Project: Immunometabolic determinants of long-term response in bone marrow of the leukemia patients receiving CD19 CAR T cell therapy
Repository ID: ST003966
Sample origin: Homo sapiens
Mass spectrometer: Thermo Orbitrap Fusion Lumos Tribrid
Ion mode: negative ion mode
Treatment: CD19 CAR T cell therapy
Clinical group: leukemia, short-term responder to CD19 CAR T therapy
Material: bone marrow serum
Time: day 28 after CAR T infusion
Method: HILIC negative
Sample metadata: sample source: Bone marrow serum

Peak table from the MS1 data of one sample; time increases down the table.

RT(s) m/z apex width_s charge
70 528.3101 2.0e5 3 -
70 238.9691 1.7e5 3 -
70 568.3627 1.5e5 3 -
70 538.3521 1.3e5 5 -
70 116.9209 1.3e5 8 -
70 464.3148 1.1e5 2 -
70 217.0030 7.2e4 7 -
71 333.2073 6.1e5 10 1
71 179.0382 4.2e5 9 -
71 245.9837 3.5e5 21 -
71 192.9812 3.0e5 4 -
71 248.0800 2.1e5 8 -
71 313.0025 1.4e5 6 -
71 263.9400 1.1e5 7 -
71 509.2893 1.1e5 6 -
71 211.0589 8.8e4 6 -
71 115.0400 4.4e5 13 -
71 151.0513 1.6e5 18 -
71 263.9498 1.2e5 10 -
71 169.0175 9.4e4 4 -
72 191.0020 7.0e5 5 -
72 319.2283 5.1e5 5 1
72 195.9760 3.7e5 6 -
72 174.9872 2.8e5 11 -
72 82.9541 2.8e5 5 -
72 319.0495 2.5e5 3 -
72 228.0098 2.1e5 4 -
72 72.9931 1.2e5 10 -
72 117.0557 1.1e5 16 -
72 284.1123 1.0e5 10 -
72 84.9512 9.4e4 3 -
72 162.0197 9.2e4 6 -
72 343.2280 7.4e4 3 -
73 188.9863 1.1e6 6 -
73 175.0248 7.7e5 4 -
73 181.9917 6.4e5 5 -
73 269.1309 3.9e5 5 -
73 79.9573 2.9e5 17 -
73 259.5116 2.8e5 9 -
73 415.3225 2.4e5 5 -
